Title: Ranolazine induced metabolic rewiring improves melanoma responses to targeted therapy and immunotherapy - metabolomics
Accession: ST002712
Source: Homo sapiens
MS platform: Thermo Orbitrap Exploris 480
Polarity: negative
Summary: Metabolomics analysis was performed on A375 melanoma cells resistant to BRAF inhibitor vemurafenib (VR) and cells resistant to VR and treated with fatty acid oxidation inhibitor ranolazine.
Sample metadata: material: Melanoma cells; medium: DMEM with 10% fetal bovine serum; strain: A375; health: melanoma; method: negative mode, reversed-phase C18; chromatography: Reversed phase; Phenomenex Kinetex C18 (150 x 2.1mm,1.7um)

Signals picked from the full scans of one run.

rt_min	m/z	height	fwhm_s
3.98	76.970	5.3e4	17
3.99	101.024	3.1e5	2
4.00	94.981	5.1e5	4
4.01	156.921	5.3e4	18
4.01	129.019	9.3e4	6
4.01	161.100	7.3e4	14
4.02	272.883	4.4e5	19
4.02	101.024	3.1e5	2
4.02	99.009	6.2e4	3
4.02	127.040	8.6e4	16
4.02	216.854	8.3e4	12
4.05	85.029	7.9e4	3
4.07	106.041	3.2e5	5
4.07	113.024	9.4e4	2
4.08	129.019	8.0e4	2
4.10	113.024	9.4e4	3
4.10	129.019	7.5e4	4
4.10	85.029	6.9e4	4
4.11	227.401	5.7e4	2
4.12	160.893	2.7e5	3
4.12	91.030	9.4e4	4
4.13	246.981	2.1e5	9
4.13	286.974	1.5e5	9
4.13	176.984	1.5e5	9
4.13	166.994	1.4e5	11
4.13	162.960	1.2e5	9
4.14	204.971	3.1e5	11
4.14	270.942	1.6e5	10
4.14	310.935	1.3e5	8
4.14	113.024	1.0e5	3
4.14	416.899	6.5e4	7
4.14	99.006	5.4e5	6
4.14	84.991	1.8e5	10
4.14	158.893	1.6e5	11
4.14	190.955	7.6e4	7
4.14	188.939	6.0e4	8
4.14	474.941	5.1e4	8
4.14	181.009	2.7e5	8
4.14	171.139	1.8e5	14
4.14	352.945	1.3e5	8
4.14	228.932	1.0e5	9
4.14	392.938	1.0e5	8
4.14	458.910	7.4e4	7
4.14	328.984	6.9e4	9
4.14	434.949	6.7e4	8
4.14	272.958	6.2e4	8
4.14	368.977	6.2e4	8
4.14	482.871	5.4e4	6
4.15	376.907	9.0e4	8
4.15	232.966	1.3e5	7
4.15	223.020	8.6e4	6
4.15	182.989	6.5e4	10
4.16	112.986	2.1e5	19
4.16	100.986	1.4e5	22
4.16	164.978	6.0e4	6
4.17	115.040	2.1e5	5
4.18	160.893	3.1e5	3
4.19	227.399	6.1e4	1
4.19	106.041	4.7e5	17
4.19	161.894	1.9e5	16
4.19	98.025	1.7e5	14
4.21	89.024	5.2e5	2
4.21	113.024	9.8e4	5
4.21	99.009	6.4e4	2
4.21	115.040	2.2e5	5
4.22	74.025	2.3e5	22
4.22	87.009	2.0e5	8
4.22	162.893	4.8e5	12
4.23	159.894	3.2e5	14
4.23	85.029	7.6e4	6
4.24	156.895	2.6e5	30
4.24	134.895	2.6e5	11
4.25	158.893	1.7e5	4
4.25	122.036	7.3e4	18
4.25	160.893	3.2e5	5
4.26	121.030	2.1e5	1
4.26	145.963	1.9e5	7
4.27	158.893	1.9e5	1
4.28	160.893	3.1e5	1
4.28	121.030	2.1e5	2
4.28	115.040	2.0e5	2
4.29	94.981	3.8e5	5
4.29	98.025	2.1e5	4
4.29	236.870	9.1e4	48
4.29	91.030	1.2e5	17
4.30	164.896	2.0e5	42
4.30	113.024	9.4e4	3
4.30	85.029	8.2e4	6
4.30	97.041	2.1e5	17
4.32	86.025	1.8e5	15
4.32	158.893	1.7e5	6
4.32	74.025	2.6e5	5
4.32	98.025	2.4e5	2
4.32	115.040	2.1e5	5
4.32	161.894	1.8e5	5
4.32	237.871	1.6e5	48
4.33	75.009	2.2e5	3
4.34	239.871	8.8e4	51
4.35	162.893	4.3e5	3
4.36	121.030	2.2e5	2
